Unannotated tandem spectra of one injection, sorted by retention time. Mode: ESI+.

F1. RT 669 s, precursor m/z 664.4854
117.0903: 36.2; 175.1325: 34.3; 313.2001: 39.5; 380.2496: 55.3; 389.2523: 81.2; 409.2693: 100.0; 409.7688: 51.1; 438.2880: 84.0; 438.7873: 44.8; 447.2946: 92.0; 467.3102: 68.7; 467.8143: 47.6; 496.3336: 69.9; 496.8302: 47.4; 505.3422: 70.1; 525.3531: 44.8; 563.3795: 78.1; 621.4250: 74.5

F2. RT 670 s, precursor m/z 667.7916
117.0897: 2.2; 175.1333: 2.0; 313.1979: 2.4; 351.2253: 2.1; 380.2484: 3.3; 389.2538: 4.3; 409.2706: 4.7; 438.2904: 4.2; 438.7907: 2.6; 447.2939: 5.4; 467.3114: 3.7; 467.8101: 2.2; 496.3309: 2.9; 505.3328: 3.5; 525.3534: 2.4; 563.3778: 3.6; 621.4205: 4.0; 667.7913: 100.0

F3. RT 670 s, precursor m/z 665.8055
117.0905: 48.2; 157.1215: 43.6; 175.1326: 61.7; 351.2243: 42.4; 380.2478: 83.7; 389.2521: 65.7; 409.2689: 97.3; 438.2900: 79.3; 438.7880: 43.8; 447.2932: 95.3; 467.3071: 79.1; 496.3350: 74.1; 496.8391: 46.5; 505.3374: 94.0; 525.3497: 41.6; 525.8527: 41.3; 563.3802: 100.0; 621.4200: 91.4

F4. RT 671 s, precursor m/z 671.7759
175.1329: 2.6; 232.1124: 2.5; 365.1415: 2.1; 423.1863: 2.0; 447.2970: 2.1; 505.3396: 3.6; 539.2684: 2.4; 563.3817: 3.0; 667.4487: 3.2; 667.7922: 13.8; 668.1251: 100.0; 668.4600: 83.6; 668.7957: 37.3; 669.1293: 13.2; 669.4203: 2.7; 669.4656: 3.5; 669.9345: 2.2

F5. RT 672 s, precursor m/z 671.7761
117.0916: 2.1; 249.0636: 2.7; 250.8610: 2.3; 286.8872: 3.0; 365.1482: 2.5; 447.2935: 2.4; 621.4225: 3.2; 667.4525: 3.6; 667.7898: 19.0; 668.1251: 100.0; 668.4600: 76.3; 668.7953: 37.1; 669.1314: 15.0; 669.4377: 3.2; 669.9417: 2.3

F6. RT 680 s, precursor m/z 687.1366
157.1033: 5.0; 186.1247: 3.4; 337.1062: 3.5; 380.2431: 3.1; 380.7469: 5.1; 389.2504: 6.0; 409.2688: 5.3; 437.2793: 3.4; 438.7906: 3.4; 447.2932: 5.4; 467.3128: 6.8; 467.8135: 3.7; 496.3277: 11.1; 496.8384: 3.3; 505.3354: 3.8; 621.4214: 6.3; 679.4596: 4.2; 687.1387: 100.0

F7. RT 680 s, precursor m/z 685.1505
117.0903: 52.3; 313.2021: 44.8; 380.2513: 68.3; 389.2546: 61.8; 409.2723: 41.8; 409.7695: 46.2; 438.7928: 73.2; 447.2953: 52.9; 467.3134: 100.0; 467.8123: 46.2; 496.3277: 41.2; 496.8414: 41.8; 505.3333: 96.7; 525.3503: 64.4; 563.3768: 56.0; 621.4287: 84.1; 679.4608: 78.0; 680.4620: 47.6

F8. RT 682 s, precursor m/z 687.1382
175.1323: 2.5; 337.1075: 2.9; 351.2292: 2.4; 380.2412: 2.3; 409.2704: 5.0; 438.2882: 5.3; 447.2927: 4.6; 467.3109: 5.0; 496.3306: 4.8; 496.8366: 3.3; 505.3410: 5.3; 525.3520: 3.5; 554.3779: 2.7; 563.3841: 2.7; 621.4213: 3.3; 679.4570: 4.2; 680.4685: 2.5; 687.1378: 100.0

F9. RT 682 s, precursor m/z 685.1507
117.0912: 50.6; 175.1352: 53.1; 186.1246: 38.8; 380.2415: 69.4; 389.2505: 71.9; 409.2713: 98.4; 409.7743: 49.0; 438.2901: 100.0; 447.2983: 90.3; 467.3121: 79.8; 467.8094: 45.7; 496.3331: 81.6; 505.3372: 79.8; 525.3536: 39.9; 525.8555: 38.6; 563.3780: 72.1; 621.4222: 64.7; 679.4639: 93.2

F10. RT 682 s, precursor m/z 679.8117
175.1337: 8.2; 233.1756: 7.2; 337.1053: 44.8; 338.1065: 11.7; 365.1375: 100.0; 366.1393: 23.0; 389.2507: 6.0; 409.2683: 12.0; 438.2881: 12.0; 447.2958: 15.1; 467.3114: 14.6; 496.3304: 12.0; 561.3735: 6.6; 563.3768: 9.1; 621.4261: 11.2; 676.7842: 10.4; 677.1256: 8.8; 677.4116: 11.4

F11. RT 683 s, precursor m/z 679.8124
117.0912: 10.7; 337.1047: 48.7; 338.1136: 9.4; 365.1382: 100.0; 366.1385: 22.5; 380.2483: 11.4; 409.2715: 11.7; 409.7693: 9.8; 438.2924: 20.0; 447.2903: 15.3; 467.3115: 12.1; 496.3325: 13.9; 505.3341: 16.9; 525.3500: 7.9; 563.3755: 11.6; 621.4304: 10.4; 677.1154: 8.0; 677.4496: 14.4

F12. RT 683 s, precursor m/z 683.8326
175.1342: 45.7; 380.2452: 60.1; 389.2508: 79.1; 409.2707: 82.5; 409.7695: 58.3; 438.2890: 100.0; 438.7910: 67.3; 447.2939: 93.4; 467.3119: 86.2; 467.8091: 47.5; 496.3332: 71.2; 496.8331: 49.4; 505.3400: 71.5; 525.3458: 56.2; 554.8767: 50.5; 563.3798: 75.0; 621.4174: 77.7; 679.4608: 61.4

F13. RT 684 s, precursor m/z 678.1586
117.0918: 8.0; 337.1067: 39.6; 338.1103: 9.2; 365.1368: 100.0; 366.1367: 18.8; 380.2484: 8.7; 389.2526: 8.4; 409.2676: 15.3; 438.2894: 16.1; 438.7896: 12.0; 447.2939: 13.8; 467.3109: 13.1; 496.3344: 15.0; 496.8337: 8.9; 505.3421: 9.4; 525.3511: 9.7; 563.3832: 11.8; 621.4231: 9.1

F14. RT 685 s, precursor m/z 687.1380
117.0920: 3.6; 351.2253: 3.0; 380.2453: 3.2; 389.2549: 4.3; 409.2675: 3.7; 409.7704: 3.3; 438.2884: 5.5; 447.2979: 5.6; 467.3127: 5.5; 467.8113: 3.4; 496.3322: 4.5; 496.8323: 3.7; 505.3374: 3.1; 525.3531: 3.1; 563.3772: 3.5; 621.4227: 5.8; 679.4651: 3.8; 687.1390: 100.0

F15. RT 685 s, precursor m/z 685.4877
117.0914: 36.5; 351.2259: 36.0; 380.2492: 37.2; 380.7508: 36.0; 389.2536: 74.1; 409.2667: 89.6; 438.2912: 100.0; 438.7900: 44.2; 447.2933: 97.0; 467.3103: 77.1; 467.8139: 60.2; 496.3333: 57.2; 505.3366: 73.9; 525.3528: 46.2; 554.3768: 36.0; 563.3792: 45.9; 621.4227: 93.2; 679.4665: 86.7

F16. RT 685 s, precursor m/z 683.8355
186.1239: 48.7; 337.1057: 35.9; 351.2269: 45.1; 366.1435: 39.3; 380.2464: 74.5; 389.2538: 68.4; 409.2670: 78.8; 438.2911: 95.5; 447.2975: 86.9; 467.3091: 92.5; 496.3311: 100.0; 496.8353: 47.9; 505.3361: 60.4; 525.3531: 53.7; 554.3784: 47.7; 563.3815: 66.0; 621.4204: 60.4; 679.4645: 78.8

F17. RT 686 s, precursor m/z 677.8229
117.0906: 13.1; 337.1047: 56.0; 342.2196: 9.3; 365.1365: 100.0; 366.1416: 22.3; 380.2430: 11.5; 389.2535: 13.2; 409.2670: 26.6; 409.7740: 11.0; 438.2881: 23.9; 438.7868: 11.7; 447.2932: 16.2; 467.3090: 19.3; 496.3291: 19.7; 505.3445: 9.5; 525.3536: 10.4; 525.8618: 9.5; 563.3806: 10.2

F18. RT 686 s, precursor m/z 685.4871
117.0911: 44.6; 175.1328: 45.6; 331.2177: 39.4; 380.2482: 42.6; 389.2515: 55.4; 409.2700: 77.7; 438.2897: 95.4; 438.7930: 60.3; 447.2972: 100.0; 467.3081: 72.5; 467.8134: 43.9; 496.3330: 61.9; 505.3344: 89.5; 525.3494: 43.8; 563.3784: 83.6; 621.4178: 78.0; 679.4621: 88.8; 680.4675: 46.0

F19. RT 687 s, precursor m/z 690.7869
686.8057: 8.8; 687.1381: 100.0; 687.4731: 90.2; 687.8082: 62.8; 688.1422: 21.3; 688.4750: 9.1; 688.8165: 2.6

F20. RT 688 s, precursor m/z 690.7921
686.8070: 7.8; 687.1379: 98.3; 687.4724: 100.0; 687.8074: 51.3; 688.1418: 20.7; 688.4739: 6.5

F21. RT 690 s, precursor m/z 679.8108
117.0924: 14.9; 175.1343: 22.4; 233.1741: 16.2; 337.1038: 46.5; 365.1378: 100.0; 366.1426: 18.3; 380.2434: 18.9; 389.2539: 28.7; 409.2675: 26.6; 438.2894: 31.2; 447.2950: 26.8; 467.3124: 23.9; 467.8134: 13.6; 496.3321: 21.0; 505.3401: 27.0; 525.3517: 18.4; 563.3798: 21.4; 621.4184: 15.3

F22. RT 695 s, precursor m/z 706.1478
247.2051: 4.5; 331.2099: 3.8; 365.1366: 100.0; 366.1378: 22.0; 367.1455: 4.6; 409.2726: 3.9; 447.3036: 7.5; 467.3115: 7.6; 467.8237: 5.6; 496.3311: 4.7; 505.3337: 4.5; 525.3463: 3.9; 679.4619: 6.2; 687.4663: 4.0; 706.1506: 84.6

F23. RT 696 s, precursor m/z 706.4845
117.0923: 5.6; 157.1038: 5.1; 365.1385: 88.9; 366.1398: 16.2; 380.2454: 7.2; 389.2487: 5.6; 409.2663: 4.7; 438.2881: 10.2; 447.2958: 7.4; 467.3147: 6.9; 496.3314: 8.3; 496.8385: 6.0; 524.3561: 4.7; 525.3431: 5.4; 621.4312: 6.1; 679.4684: 10.1; 680.4640: 4.7; 706.4863: 100.0

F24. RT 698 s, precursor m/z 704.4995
117.0918: 12.0; 157.1221: 10.8; 186.1225: 11.7; 322.2083: 12.0; 365.1364: 100.0; 366.1425: 23.4; 380.7507: 11.3; 409.2721: 25.7; 409.7734: 12.2; 438.2899: 17.8; 447.2937: 20.9; 467.3054: 20.0; 467.8127: 11.4; 496.3298: 12.1; 505.3437: 16.9; 563.3922: 14.0; 621.4150: 15.4; 679.4640: 14.6

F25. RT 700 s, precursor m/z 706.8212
365.1372: 41.4; 366.1397: 7.3; 380.2478: 6.1; 389.2527: 6.4; 409.2697: 6.3; 438.2889: 10.7; 438.7859: 6.9; 447.2953: 5.5; 467.3113: 12.4; 467.8138: 7.8; 496.3307: 8.8; 496.8356: 6.0; 505.3364: 9.3; 525.3546: 6.6; 563.3741: 5.5; 621.4244: 6.9; 679.4644: 11.7; 706.8187: 100.0

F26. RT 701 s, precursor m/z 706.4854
117.0912: 3.9; 365.1383: 19.6; 366.1399: 6.0; 380.2430: 4.8; 389.2538: 5.0; 409.2678: 7.7; 438.2875: 6.8; 438.7925: 3.0; 447.2953: 6.2; 467.3128: 3.9; 496.3310: 5.3; 505.3398: 4.2; 525.3538: 3.5; 563.3823: 4.1; 583.3956: 3.3; 621.4189: 3.5; 679.4637: 5.7; 706.4836: 100.0

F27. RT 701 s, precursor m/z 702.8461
117.0897: 32.3; 175.1352: 30.5; 365.1387: 100.0; 380.2482: 28.2; 380.7494: 26.3; 389.2492: 38.6; 409.2655: 72.9; 438.2898: 74.5; 438.7904: 23.9; 447.2943: 61.5; 467.3094: 48.3; 496.3350: 47.6; 496.8294: 36.7; 505.3400: 34.2; 525.3539: 28.3; 563.3779: 44.6; 621.4183: 57.1; 679.4663: 57.7

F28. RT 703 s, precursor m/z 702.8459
175.1333: 35.9; 365.1348: 70.6; 380.2466: 58.0; 389.2556: 45.9; 409.2696: 87.6; 409.7731: 32.2; 438.2878: 77.1; 438.7891: 42.6; 447.2931: 62.9; 467.3099: 100.0; 467.8105: 53.1; 496.3294: 51.6; 496.8326: 49.7; 505.3376: 57.6; 525.3535: 48.4; 563.3771: 47.9; 621.4222: 59.7; 679.4641: 66.4

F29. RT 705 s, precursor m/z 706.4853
117.0907: 2.7; 186.1252: 2.3; 365.1366: 9.2; 380.2477: 5.2; 389.2534: 3.5; 409.2699: 6.5; 438.2885: 5.1; 447.2939: 5.8; 467.3096: 5.6; 467.8105: 4.2; 496.3289: 3.8; 505.3330: 3.9; 525.3507: 4.0; 554.3748: 3.5; 563.3775: 3.4; 621.4163: 4.5; 679.4645: 4.5; 706.4850: 100.0

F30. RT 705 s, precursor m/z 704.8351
117.0910: 41.2; 175.1326: 35.9; 186.1230: 39.9; 365.1380: 100.0; 380.2489: 61.4; 389.2495: 54.6; 409.2664: 62.3; 438.2888: 66.9; 438.7856: 38.3; 447.2942: 93.0; 467.3137: 62.4; 496.3330: 51.5; 496.8309: 44.6; 505.3381: 42.5; 525.3497: 63.3; 563.3762: 50.4; 621.4196: 51.5; 679.4640: 62.5

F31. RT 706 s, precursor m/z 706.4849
117.0903: 2.5; 365.1377: 7.7; 380.2475: 3.7; 389.2530: 4.0; 409.2664: 5.5; 409.7701: 2.7; 438.2892: 5.0; 447.2941: 4.7; 467.3102: 6.1; 467.8117: 2.7; 496.3313: 5.8; 496.8341: 3.4; 505.3358: 5.0; 525.3533: 3.4; 563.3780: 2.9; 621.4225: 4.3; 679.4636: 4.3; 706.4851: 100.0

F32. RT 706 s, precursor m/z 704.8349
117.0907: 55.9; 157.1035: 50.5; 365.1351: 86.0; 380.2471: 56.9; 389.2516: 79.9; 409.2678: 81.5; 409.7682: 46.4; 438.2896: 100.0; 447.2950: 79.0; 467.3083: 83.1; 496.3314: 90.2; 496.8317: 62.5; 505.3365: 65.4; 525.3529: 51.7; 554.3743: 62.3; 563.3803: 64.3; 621.4214: 67.6; 679.4642: 85.0

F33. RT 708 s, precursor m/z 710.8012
232.1134: 2.5; 249.0630: 3.0; 261.1374: 2.7; 365.1345: 26.3; 366.1432: 12.5; 367.1479: 2.1; 563.3731: 3.2; 621.4211: 2.1; 679.4392: 2.8; 706.1548: 2.6; 706.4771: 3.7; 706.8214: 19.2; 707.1509: 100.0; 707.4848: 68.0; 707.8210: 20.7; 708.1605: 6.0; 708.4732: 2.5; 710.8038: 3.1

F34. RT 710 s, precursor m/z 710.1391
365.1384: 11.5; 366.1408: 3.5; 706.1483: 8.3; 706.4839: 100.0; 706.8192: 99.5; 707.1538: 64.5; 707.4877: 21.9; 707.8220: 9.0; 708.1561: 2.6

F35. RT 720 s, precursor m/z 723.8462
117.0908: 47.4; 175.1355: 71.1; 186.1220: 88.4; 380.2450: 95.9; 389.2570: 43.9; 409.2629: 67.0; 409.7701: 59.5; 438.2830: 57.8; 438.7968: 68.8; 447.2953: 48.0; 467.3076: 100.0; 496.3273: 91.9; 505.3418: 49.1; 506.3459: 48.6; 554.8699: 52.0; 563.3851: 60.1; 621.4251: 51.5; 679.4678: 46.8

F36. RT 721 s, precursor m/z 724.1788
331.2088: 53.1; 351.2323: 46.9; 371.7437: 46.9; 380.2433: 56.6; 409.2689: 76.0; 438.2864: 100.0; 438.7881: 51.4; 467.3134: 84.6; 468.3103: 48.0; 525.3585: 45.7; 525.8538: 55.4; 554.8698: 52.6; 563.3818: 60.0; 583.8895: 44.0; 612.4108: 49.1; 612.9294: 44.6; 679.4587: 67.4

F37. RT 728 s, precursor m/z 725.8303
117.0918: 0.9; 233.1753: 0.9; 380.2466: 1.3; 409.2669: 1.6; 409.7756: 1.0; 437.2826: 0.8; 438.2892: 1.6; 438.7910: 0.9; 447.2894: 1.8; 467.3051: 0.9; 496.3240: 0.9; 505.3282: 0.9; 525.3495: 1.2; 554.3708: 1.3; 563.3795: 1.0; 621.4188: 1.1; 679.4662: 1.6; 725.8307: 100.0

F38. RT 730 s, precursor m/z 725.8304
140.0646: 1.0; 186.1266: 0.9; 226.9526: 1.4; 351.2258: 1.0; 371.2458: 1.0; 380.2455: 1.8; 389.2428: 1.6; 409.2699: 1.5; 438.2842: 2.1; 447.2939: 1.4; 467.3149: 3.2; 496.3351: 2.0; 496.8276: 1.2; 554.3561: 1.1; 563.3797: 1.1; 706.1401: 1.0; 706.4910: 1.2; 725.8301: 100.0

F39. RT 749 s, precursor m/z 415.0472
105.0337: 33.5; 106.0383: 2.7; 149.0589: 100.0; 150.0621: 12.7; 150.9820: 13.5; 168.9918: 5.4; 176.9960: 2.3; 195.0086: 7.5; 212.9839: 8.6; 213.9861: 2.4; 220.9874: 2.3; 230.9945: 5.8; 238.9994: 19.9; 240.0010: 3.2; 257.0124: 3.6; 265.0173: 3.8; 283.0246: 25.0; 284.0316: 4.1

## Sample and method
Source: Homo sapiens
Instrument: maXis
Preparation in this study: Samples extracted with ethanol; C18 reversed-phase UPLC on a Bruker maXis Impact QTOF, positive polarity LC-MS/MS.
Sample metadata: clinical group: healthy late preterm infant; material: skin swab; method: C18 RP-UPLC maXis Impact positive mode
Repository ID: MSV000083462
